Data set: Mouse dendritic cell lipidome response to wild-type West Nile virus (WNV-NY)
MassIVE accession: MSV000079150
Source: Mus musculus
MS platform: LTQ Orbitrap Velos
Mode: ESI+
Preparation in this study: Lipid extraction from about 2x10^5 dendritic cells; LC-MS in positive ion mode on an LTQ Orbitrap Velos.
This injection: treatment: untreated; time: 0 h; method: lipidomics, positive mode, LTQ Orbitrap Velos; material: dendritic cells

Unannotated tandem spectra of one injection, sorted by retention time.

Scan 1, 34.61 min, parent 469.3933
mass_to_charge = [325.2698, 379.3246, 397.3195, 397.9338, 413.0542, 451.3735]
ab = [9, 12, 100, 6, 5, 50]

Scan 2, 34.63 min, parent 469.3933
mass_to_charge = [325.2537, 379.3521, 397.3161, 398.2044, 413.0655, 451.3864]
ab = [10, 12, 100, 2, 6, 47]

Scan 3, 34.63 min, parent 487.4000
mass_to_charge = [92.0477, 129.9543, 138.1329, 292.8993, 319.1105, 330.7262, 375.1756, 383.0319, 431.2389, 440.8236]
ab = [2, 3, 3, 3, 10, 3, 100, 3, 40, 3]

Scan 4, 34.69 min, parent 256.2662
mass_to_charge = [71.0992, 88.0977, 100.1368, 102.0937, 111.0955, 116.1413, 131.0868, 142.1725, 158.0567, 172.1747, 184.8661, 214.2119, 220.2810, 226.0823, 228.2586, 238.2409]
ab = [6, 100, 24, 30, 12, 30, 22, 7, 9, 6, 11, 18, 5, 7, 7, 18]

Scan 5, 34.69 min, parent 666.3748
mass_to_charge = [147.1185, 159.0826, 193.0430, 213.1660, 215.1451, 223.0542, 241.0653, 245.0001, 271.2085, 279.1172, 297.1280, 321.0317, 335.1803, 377.0955, 397.0642, 433.1586, 453.1276, 509.1905, 565.2546, 621.3167]
ab = [4, 2, 2, 2, 7, 18, 2, 3, 10, 22, 3, 2, 9, 5, 3, 26, 21, 53, 7, 100]

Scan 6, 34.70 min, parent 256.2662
mass_to_charge = [71.0600, 88.1095, 102.0972, 109.0932, 139.1505, 143.1050, 154.1731, 180.0963, 186.1985, 195.2511, 197.1864, 198.0179, 214.2527, 219.2124, 224.2784, 238.2461, 239.1565]
ab = [8, 100, 34, 13, 9, 14, 18, 22, 19, 6, 14, 14, 11, 7, 29, 35, 81]

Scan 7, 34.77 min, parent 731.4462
mass_to_charge = [311.3694, 355.1304, 507.2831, 513.3827, 602.3898, 619.3665, 658.3527, 668.7052, 673.0896, 675.3031, 686.7137, 713.5629, 714.3732, 714.9840]
ab = [6, 2, 2, 3, 4, 6, 30, 2, 2, 38, 5, 23, 100, 7]

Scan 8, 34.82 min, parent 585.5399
mass_to_charge = [220.2563, 311.2934, 312.2823, 353.2245, 354.2887, 367.2876, 368.2398, 384.9536, 513.4769, 522.5671, 525.5149, 527.6403, 529.4338, 539.6965, 541.2001, 549.5077, 550.6017, 567.8275, 568.5024, 569.1065, 576.1180, 577.0645]
ab = [8, 88, 30, 12, 5, 6, 27, 9, 12, 6, 9, 10, 10, 9, 6, 8, 6, 100, 55, 6, 6, 58]

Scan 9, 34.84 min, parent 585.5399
mass_to_charge = [219.2057, 220.2642, 311.3543, 312.3140, 353.2758, 357.2442, 368.2861, 444.6729, 451.3973, 513.5810, 522.5364, 525.3668, 529.3765, 540.0368, 541.8248, 549.5267, 550.5576, 567.7513, 568.5868, 571.1513, 576.9757, 577.6074]
ab = [13, 22, 75, 31, 35, 8, 55, 17, 12, 8, 8, 14, 37, 16, 9, 9, 10, 81, 100, 13, 59, 25]

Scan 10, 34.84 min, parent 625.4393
mass_to_charge = [94.0476, 117.0110, 144.8368, 156.8513, 157.8170, 216.1489, 219.1763, 258.1052, 283.2671, 284.2686, 311.2989, 331.9480, 362.2098, 407.1835, 434.1614, 435.1642, 436.1671, 437.1724, 457.4406, 479.5479, 513.2073, 562.5882]
ab = [16, 32, 16, 17, 15, 19, 100, 16, 30, 23, 31, 15, 26, 25, 23, 69, 66, 27, 20, 20, 28, 16]

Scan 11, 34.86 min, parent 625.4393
mass_to_charge = [219.1172, 283.2414, 311.3050, 329.8023, 336.1583, 337.1746, 338.2574, 365.9314, 406.3285, 407.2134, 417.2517, 418.2189, 419.1998, 456.1233, 512.3149, 513.2479, 568.4062, 569.3146, 589.6574, 607.4135, 608.3436, 617.0454]
ab = [55, 13, 12, 10, 14, 23, 15, 12, 16, 29, 17, 35, 32, 12, 12, 27, 32, 100, 11, 16, 26, 11]

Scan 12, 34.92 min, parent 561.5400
mass_to_charge = [163.0805, 192.1718, 245.1982, 263.2219, 280.2321, 281.0521, 282.3259, 305.3065, 313.1772, 386.4424, 447.2366, 477.4929, 489.5970, 501.3865, 503.5033, 505.2020, 516.9055, 526.5806, 531.3904, 543.3541, 544.4775, 550.1948]
ab = [6, 6, 6, 27, 100, 6, 31, 8, 6, 10, 7, 7, 10, 10, 10, 22, 9, 16, 20, 41, 75, 85]

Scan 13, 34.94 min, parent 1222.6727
mass_to_charge = [384.3790, 413.8438, 581.5103, 585.1904, 602.5298, 643.3707, 651.4359, 660.3926, 780.5665, 841.6631, 965.8680, 988.7260, 1045.1324, 1075.5490, 1125.0337, 1164.7729, 1169.8817, 1173.8464, 1184.3110, 1185.3331, 1187.4906, 1205.8260]
ab = [17, 11, 16, 6, 100, 93, 6, 12, 7, 7, 12, 6, 7, 5, 9, 15, 13, 11, 10, 17, 5, 13]

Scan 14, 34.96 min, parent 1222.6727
mass_to_charge = [368.3993, 586.4281, 602.4570, 611.2759, 621.5216, 643.4653, 839.6504, 876.9585, 930.7871, 936.6864, 941.0626, 1004.1477, 1090.7117, 1138.6476, 1145.9688, 1185.7896, 1190.8898, 1194.9377, 1202.6001, 1203.8107, 1205.5076, 1213.5712]
ab = [5, 5, 100, 11, 9, 72, 6, 9, 18, 4, 10, 20, 7, 6, 4, 6, 4, 7, 5, 6, 8, 12]

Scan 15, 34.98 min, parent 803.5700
mass_to_charge = [203.1553, 204.1204, 219.1115, 220.1036, 221.1736, 334.7303, 414.4244, 521.9008, 540.3110, 546.5289, 560.8931, 585.4341, 647.0814, 674.4053, 681.2979, 687.5991, 730.5328, 745.3925, 774.6067, 784.6935, 785.9176, 786.5862]
ab = [3, 5, 100, 71, 27, 4, 3, 4, 4, 3, 7, 3, 4, 5, 6, 3, 15, 5, 3, 4, 35, 45]

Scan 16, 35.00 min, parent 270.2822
mass_to_charge = [72.0896, 85.1000, 88.1230, 93.1223, 102.0469, 116.1308, 121.1512, 128.1458, 158.1769, 172.1720, 186.2002, 198.1892, 200.2286, 215.0950, 216.1570, 234.2612]
ab = [17, 16, 100, 6, 51, 24, 19, 7, 74, 21, 45, 14, 7, 19, 9, 23]

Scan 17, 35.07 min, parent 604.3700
mass_to_charge = [165.9243, 166.9750, 222.9724, 225.0925, 241.0920, 279.0891, 297.0994, 321.2828, 335.2214, 343.0514, 384.1819, 385.2617, 386.2061, 399.1215, 437.0074, 493.1997, 545.3737, 546.4100, 548.2764, 549.2551, 576.3004, 586.6729]
ab = [50, 18, 10, 11, 15, 38, 13, 9, 22, 8, 62, 100, 97, 44, 16, 33, 10, 82, 11, 37, 8, 25]

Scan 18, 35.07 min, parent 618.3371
mass_to_charge = [166.8730, 169.8123, 181.0279, 185.1769, 189.9624, 249.1999, 286.0862, 310.8662, 313.1276, 369.1858, 370.1878, 382.8438, 399.0053, 441.9900, 465.5070, 491.5005, 550.2128, 562.2898]
ab = [15, 18, 84, 20, 18, 66, 16, 17, 22, 100, 28, 19, 14, 42, 16, 16, 16, 16]

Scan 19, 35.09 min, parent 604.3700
mass_to_charge = [165.9864, 167.0672, 168.0182, 223.0741, 241.1303, 279.1051, 297.1718, 335.1583, 343.1369, 384.2282, 385.2505, 386.1879, 399.1013, 493.2892, 541.4744, 545.5422, 546.4277, 548.3181, 549.2867, 586.5400, 587.4803, 604.3772]
ab = [13, 6, 4, 7, 7, 28, 6, 9, 4, 15, 40, 31, 16, 14, 4, 5, 43, 7, 14, 14, 6, 100]

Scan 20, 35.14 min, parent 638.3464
mass_to_charge = [337.0276, 338.0294, 353.1911, 354.1947, 393.0904, 394.0933, 470.1266, 525.1832, 526.1866, 581.2399, 582.2494]
ab = [4, 2, 8, 7, 9, 9, 2, 10, 29, 12, 100]

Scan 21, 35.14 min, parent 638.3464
mass_to_charge = [526.2356, 581.3367, 582.3010, 621.3195]
ab = [4, 24, 100, 14]

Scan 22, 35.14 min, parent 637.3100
mass_to_charge = [353.1912, 393.0907, 525.1846, 581.2478, 637.3026]
ab = [7, 7, 21, 100, 27]

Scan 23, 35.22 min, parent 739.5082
mass_to_charge = [134.1189, 170.0577, 219.1765, 303.1693, 388.2264, 503.3259, 521.3386, 721.4973, 739.5082]
ab = [1, 8, 30, 10, 1, 1, 27, 2, 100]

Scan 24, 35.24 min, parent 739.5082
mass_to_charge = [219.1077, 303.0956, 388.1572, 521.3452, 522.2616, 683.3828, 721.5398]
ab = [29, 14, 3, 100, 3, 3, 7]

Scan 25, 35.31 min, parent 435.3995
mass_to_charge = [109.1326, 154.1076, 171.1261, 228.9719, 379.0520, 400.3759, 417.4778, 418.4155]
ab = [2, 45, 100, 2, 3, 3, 13, 76]

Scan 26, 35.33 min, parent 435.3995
mass_to_charge = [154.1167, 171.1435, 379.0445, 400.4106, 418.4229, 419.3282, 435.3995]
ab = [42, 100, 2, 4, 72, 2, 7]

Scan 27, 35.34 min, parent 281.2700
mass_to_charge = [107.0257, 109.1245, 126.1497, 135.1372, 139.1369, 142.1558, 151.9784, 153.1265, 155.1484, 156.1236, 177.1300, 198.1281, 205.2532, 212.2352, 225.1192, 226.2520, 247.2990, 264.2830]
ab = [3, 5, 6, 5, 6, 9, 4, 8, 2, 6, 10, 3, 5, 6, 4, 2, 100, 63]

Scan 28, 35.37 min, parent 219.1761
mass_to_charge = [107.1166, 121.1643, 135.0235, 140.9733, 142.8756, 149.1236, 158.9353, 163.1628, 177.1744, 191.2075, 192.1461, 201.1955, 202.0672, 203.1255, 204.1774]
ab = [36, 38, 24, 100, 4, 30, 12, 65, 38, 17, 5, 64, 15, 27, 6]

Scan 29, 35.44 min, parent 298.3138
mass_to_charge = [111.1405, 143.1205, 153.1460, 154.1827, 163.1791, 185.1761, 200.1699, 214.1815, 239.2113, 241.2314, 242.2258, 245.1367, 248.2951, 254.1874, 261.2508, 262.2368, 263.2442, 265.1928, 266.2448, 279.3190, 280.2432, 281.2213]
ab = [8, 4, 6, 4, 4, 7, 9, 7, 8, 4, 8, 6, 17, 4, 5, 9, 44, 6, 72, 5, 83, 100]

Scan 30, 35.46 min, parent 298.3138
mass_to_charge = [136.0382, 153.1216, 165.1864, 171.1984, 172.2218, 193.2012, 200.1499, 225.1435, 227.2010, 228.1902, 239.2620, 242.1632, 243.2892, 245.1480, 256.2408, 263.2840, 265.3138, 266.2598, 279.0610, 280.2234, 281.2010, 282.2089]
ab = [3, 2, 3, 4, 3, 2, 3, 4, 4, 7, 2, 4, 5, 8, 3, 38, 4, 37, 4, 57, 100, 4]

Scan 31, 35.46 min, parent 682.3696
mass_to_charge = [99.9560, 297.1272, 311.3013, 353.1915, 363.4184, 393.0982, 440.2609, 512.0668, 519.4114, 525.1772, 541.3825, 581.2349, 581.3110, 637.3611, 673.8477]
ab = [3, 6, 5, 43, 3, 6, 3, 3, 3, 15, 3, 94, 45, 100, 4]

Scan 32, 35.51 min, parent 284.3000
mass_to_charge = [109.1464, 111.1383, 114.1205, 123.0805, 137.1572, 143.1583, 149.1747, 150.1666, 152.1768, 154.1281, 166.1732, 178.2121, 184.1727, 185.1692, 200.1323, 212.2276, 227.2649, 247.3087, 248.2545, 249.2070, 266.2239, 267.2482]
ab = [2, 3, 3, 3, 2, 3, 2, 3, 2, 2, 2, 2, 3, 4, 3, 2, 5, 11, 45, 56, 71, 100]

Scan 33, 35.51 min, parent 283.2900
mass_to_charge = [95.0865, 96.0896, 97.1021, 98.1054, 100.0768, 111.1179, 112.1214, 114.0924, 115.0957, 122.1057, 128.1081, 129.1118, 135.1180, 136.1213, 142.1239, 143.1279, 149.1333, 150.1374, 156.1398, 164.1527, 248.2478, 266.2585]
ab = [19, 12, 31, 16, 15, 17, 15, 29, 14, 11, 20, 13, 14, 15, 12, 11, 13, 16, 11, 14, 100, 96]

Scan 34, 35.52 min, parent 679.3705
mass_to_charge = [310.3507, 323.2918, 378.1258, 398.2963, 421.3767, 448.3502, 469.4653, 484.1098, 491.3906, 511.2773, 537.7583, 543.5713, 550.2619, 607.2212, 621.4743, 622.6056, 623.5712, 647.5168, 650.0499, 661.6127, 662.7250, 663.9954]
ab = [22, 26, 35, 29, 62, 28, 24, 22, 26, 29, 22, 27, 30, 46, 100, 44, 43, 22, 21, 47, 78, 35]

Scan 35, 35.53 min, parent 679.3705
mass_to_charge = [184.1042, 263.1764, 298.3191, 311.3157, 396.1298, 397.2144, 421.1960, 460.2693, 462.0003, 477.4641, 479.3582, 505.4684, 528.2532, 594.2992, 597.9627, 606.2995, 621.4389, 623.4673, 647.4706, 652.0271, 661.6013, 662.5755]
ab = [18, 25, 23, 24, 33, 26, 17, 34, 17, 29, 46, 23, 23, 16, 20, 48, 100, 34, 96, 28, 22, 33]

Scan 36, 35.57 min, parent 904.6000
mass_to_charge = [249.0704, 266.0550, 603.7406, 604.7251, 605.7330, 607.6305, 621.6311, 624.6458, 649.7161, 669.4202, 786.3154, 799.9364, 820.0092, 823.0692, 861.0642, 867.0955, 869.5865, 870.2581, 886.5886, 887.7460, 890.3236, 898.6538]
ab = [10, 10, 28, 16, 36, 14, 11, 24, 13, 22, 33, 22, 17, 14, 15, 21, 17, 20, 94, 100, 19, 38]

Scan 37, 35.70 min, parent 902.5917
mass_to_charge = [306.2152, 311.3260, 339.4213, 353.3298, 377.9395, 383.4354, 472.0168, 532.2029, 565.4617, 603.6234, 621.4056, 635.7081, 761.6226, 821.7355, 839.8352, 846.6410, 858.5696, 883.1171, 884.6125, 885.6327, 886.3531, 893.2150]
ab = [6, 11, 14, 6, 5, 16, 6, 5, 5, 57, 66, 19, 10, 7, 6, 20, 5, 8, 7, 100, 5, 5]

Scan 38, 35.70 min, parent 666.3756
mass_to_charge = [215.1454, 223.0542, 271.2087, 279.1174, 335.1806, 433.1588, 453.1274, 509.1906, 565.2541, 621.3168]
ab = [4, 4, 8, 10, 11, 6, 8, 41, 15, 100]

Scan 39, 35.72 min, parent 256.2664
mass_to_charge = [83.0969, 97.1257, 100.0945, 114.1009, 116.1534, 121.1024, 128.0388, 141.9674, 144.1742, 184.1089, 192.0798, 193.0283, 196.1310, 199.2020, 202.1577, 212.1738, 227.1522, 228.0375, 237.2385, 238.2376]
ab = [16, 67, 30, 21, 65, 48, 19, 23, 36, 88, 42, 21, 100, 16, 26, 34, 42, 44, 16, 84]

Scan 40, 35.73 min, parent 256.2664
mass_to_charge = [88.0571, 108.0584, 109.0964, 114.0686, 116.0924, 130.0076, 153.0737, 156.1852, 158.1344, 163.0649, 180.0840, 181.1686, 182.0493, 202.2534, 213.0034, 220.1413, 221.1649, 228.0995, 236.8360, 238.1964, 239.2829, 247.7611]
ab = [100, 25, 16, 25, 25, 28, 27, 29, 20, 32, 32, 18, 7, 12, 12, 17, 37, 14, 13, 62, 46, 49]

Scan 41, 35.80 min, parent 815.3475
mass_to_charge = [183.8344, 194.9429, 219.1675, 233.1825, 250.0532, 283.2114, 361.2477, 558.4635, 559.5529, 630.6666, 644.4645, 681.5627, 686.7291, 688.8413, 707.6575, 710.8132, 737.6641, 752.5092, 759.3832, 779.5435, 797.6479, 798.5339]
ab = [4, 100, 5, 2, 2, 4, 4, 3, 6, 3, 2, 3, 4, 2, 2, 3, 2, 3, 7, 6, 3, 2]

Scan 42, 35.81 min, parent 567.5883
mass_to_charge = [99.9300, 102.0248, 117.0559, 118.0599, 146.9331, 153.0319, 215.1447, 283.2659, 284.2693, 305.1993, 349.2867, 349.8365, 354.9105, 377.3422, 387.3294, 405.3400, 433.7852, 465.9006, 495.4136, 503.4496, 504.1385, 508.4864]
ab = [4, 3, 23, 4, 4, 4, 5, 76, 97, 4, 4, 4, 4, 6, 21, 100, 4, 4, 5, 4, 4, 4]

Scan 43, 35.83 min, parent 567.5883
mass_to_charge = [272.3138, 283.2792, 284.2725, 285.2407, 336.3611, 405.3450, 423.4574, 477.4591, 495.4901, 509.4174, 510.2803, 511.2665, 512.2969, 548.6046, 549.5857, 550.4774]
ab = [2, 32, 59, 6, 4, 4, 15, 8, 100, 10, 5, 23, 2, 2, 47, 6]

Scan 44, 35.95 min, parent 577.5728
mass_to_charge = [247.2311, 261.2003, 265.2521, 279.3151, 282.2183, 294.2823, 296.2144, 297.1006, 311.3417, 327.7716, 385.4647, 414.9145, 448.2556, 451.3296, 505.3322, 533.7809, 559.5383, 560.3864, 568.9514]
ab = [3, 4, 5, 2, 79, 2, 100, 5, 2, 3, 2, 2, 2, 2, 2, 2, 26, 8, 9]

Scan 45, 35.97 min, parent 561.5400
mass_to_charge = [213.1265, 263.2619, 280.1622, 282.2508, 343.3487, 344.3321, 357.2923, 358.2076, 367.0636, 386.2658, 413.2352, 414.4807, 428.3992, 432.7674, 489.4390, 497.4488, 498.4418, 505.1920, 516.2651, 526.4617, 543.3541, 544.5521]
ab = [9, 7, 58, 49, 7, 14, 9, 10, 8, 7, 8, 8, 8, 9, 12, 9, 43, 8, 34, 52, 60, 100]

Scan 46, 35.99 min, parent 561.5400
mass_to_charge = [280.2321, 282.2143, 343.2846, 344.2879, 399.3183, 428.3021, 432.3256, 497.4926, 498.5799, 499.4214, 501.3964, 503.5943, 505.2928, 509.5078, 514.5745, 516.3939, 526.6020, 527.6511, 531.5011, 543.4012, 544.5152, 545.4467]
ab = [100, 30, 9, 20, 9, 16, 11, 18, 61, 13, 11, 10, 38, 9, 9, 92, 30, 9, 9, 75, 99, 18]

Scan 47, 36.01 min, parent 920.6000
mass_to_charge = [401.7730, 408.8719, 513.4750, 573.9399, 583.2013, 589.5045, 637.4471, 638.4305, 639.4021, 730.6292, 731.4047, 805.4232, 826.7087, 859.4464, 863.6813, 878.6152, 885.0215, 888.8368, 892.3878, 893.3912, 902.8167, 903.7406]
ab = [12, 12, 8, 11, 16, 25, 100, 86, 35, 12, 17, 10, 10, 8, 8, 9, 8, 13, 36, 9, 12, 51]

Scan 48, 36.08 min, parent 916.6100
mass_to_charge = [309.3666, 366.3378, 496.3311, 564.4578, 581.2336, 589.5912, 620.3761, 621.1588, 631.5322, 637.3155, 639.4401, 677.4111, 699.5530, 708.4219, 716.1930, 734.1279, 748.5447, 759.5433, 872.1990, 881.5021, 899.4476, 901.1825]
ab = [31, 47, 20, 12, 9, 11, 11, 12, 25, 100, 12, 16, 18, 14, 16, 21, 21, 16, 10, 16, 53, 17]

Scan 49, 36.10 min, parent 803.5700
mass_to_charge = [203.1615, 204.2120, 219.1126, 220.1238, 221.2348, 307.2071, 546.6189, 560.3171, 597.7765, 672.5728, 674.4016, 687.5397, 714.4437, 726.4329, 728.5284, 729.6399, 730.5048, 747.3260, 767.3906, 768.5538, 785.1127, 786.4285]
ab = [4, 3, 100, 71, 12, 2, 3, 3, 2, 4, 2, 2, 2, 2, 4, 6, 6, 5, 3, 6, 7, 52]

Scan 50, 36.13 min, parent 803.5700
mass_to_charge = [203.1797, 219.2098, 220.1364, 221.2275, 505.1790, 521.4988, 561.2562, 562.2705, 618.4141, 623.1353, 646.4102, 684.7383, 726.7285, 728.8464, 729.8516, 730.6329, 743.2664, 747.4983, 750.5646, 768.5754, 785.4233, 786.5592]
ab = [5, 100, 66, 13, 2, 4, 9, 5, 2, 4, 3, 2, 5, 5, 7, 7, 4, 3, 2, 4, 22, 70]

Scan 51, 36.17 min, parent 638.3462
mass_to_charge = [526.2051, 581.3154, 582.3062, 621.3456]
ab = [3, 20, 100, 16]

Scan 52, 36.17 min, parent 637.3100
mass_to_charge = [353.1914, 393.0909, 525.1854, 581.2488, 637.3076]
ab = [4, 7, 21, 100, 31]

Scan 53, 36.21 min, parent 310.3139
mass_to_charge = [111.1515, 128.1128, 135.1047, 142.0682, 149.1346, 156.1213, 163.0517, 170.1315, 184.2108, 191.2184, 198.1627, 212.1909, 226.2065, 240.2499, 247.2007, 254.2385, 265.2462, 268.3048, 275.2483, 292.3124, 293.2483, 293.8725]
ab = [8, 11, 5, 18, 10, 23, 5, 18, 18, 6, 21, 22, 27, 28, 53, 18, 35, 5, 51, 10, 100, 6]

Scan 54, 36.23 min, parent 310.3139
mass_to_charge = [109.1169, 114.0679, 128.0666, 135.0629, 142.1007, 149.1297, 156.0866, 163.0757, 170.0487, 184.1576, 198.1205, 212.2188, 226.1582, 228.2097, 240.2074, 247.1894, 254.2196, 265.2074, 268.2831, 275.2481, 292.2970, 293.2402]
ab = [7, 8, 11, 8, 22, 12, 25, 6, 22, 20, 22, 20, 24, 10, 21, 60, 18, 38, 9, 49, 14, 100]

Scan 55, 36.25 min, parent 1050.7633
mass_to_charge = [309.3142, 311.2377, 353.3264, 355.3602, 397.3024, 441.3089, 443.3874, 723.5940, 989.7020, 1032.9309, 1033.7797]
ab = [3, 100, 2, 6, 2, 2, 7, 4, 4, 10, 96]

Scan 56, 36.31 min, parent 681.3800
mass_to_charge = [217.0889, 329.1421, 353.2731, 379.3040, 423.4901, 429.2119, 435.4418, 443.2881, 470.8090, 475.1894, 514.6273, 621.4108, 622.4251, 623.4148, 636.3782, 637.3050, 638.5616, 649.4156, 650.4269, 663.4912, 664.8248, 665.5975]
ab = [5, 14, 10, 6, 5, 9, 9, 8, 8, 40, 6, 20, 100, 16, 8, 8, 6, 39, 7, 19, 6, 6]

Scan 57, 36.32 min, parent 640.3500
mass_to_charge = [103.8495, 133.0864, 191.1434, 239.2962, 297.2812, 323.8959, 331.1323, 388.1977, 396.1009, 433.1574, 434.1588, 458.4850, 527.1901, 528.1952, 583.2526, 584.2565]
ab = [2, 3, 3, 2, 17, 3, 3, 4, 3, 5, 5, 2, 11, 13, 31, 100]

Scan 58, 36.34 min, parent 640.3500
mass_to_charge = [278.2254, 297.2575, 388.2756, 433.2288, 434.2631, 528.2723, 563.5115, 577.6162, 582.5927, 583.3743, 584.2953, 585.3792, 605.4619, 622.4941, 623.4108, 624.1036]
ab = [3, 4, 2, 5, 14, 3, 4, 4, 4, 36, 100, 4, 2, 8, 59, 2]

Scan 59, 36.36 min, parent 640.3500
mass_to_charge = [298.3050, 388.3751, 433.2349, 434.2202, 463.2543, 528.1591, 546.1766, 563.5559, 577.5758, 582.4347, 583.3208, 584.2734, 585.3086, 595.3981, 604.5095, 621.7063, 622.6406, 623.5157, 624.5352]
ab = [2, 5, 9, 8, 2, 7, 2, 3, 2, 4, 32, 100, 4, 3, 3, 3, 19, 66, 2]

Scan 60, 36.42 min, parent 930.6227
mass_to_charge = [310.2241, 621.3403, 687.2778, 730.6090, 844.5378]
ab = [32, 100, 3, 2, 3]

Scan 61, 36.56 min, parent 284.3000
mass_to_charge = [102.0864, 128.0813, 129.1183, 138.1523, 150.0742, 167.1671, 185.1761, 247.2646, 248.3024, 249.2106, 256.3003, 266.2180, 267.2375]
ab = [3, 2, 3, 2, 4, 3, 2, 5, 20, 57, 3, 36, 100]

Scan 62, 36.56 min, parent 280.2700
mass_to_charge = [128.0329, 151.1495, 165.1308, 170.1147, 179.2010, 184.1892, 196.2285, 245.2180, 262.2653, 263.2474, 264.0837]
ab = [2, 2, 4, 4, 3, 3, 2, 36, 6, 100, 2]

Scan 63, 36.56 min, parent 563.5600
mass_to_charge = [117.0112, 417.1589, 533.1675]
ab = [100, 2, 18]
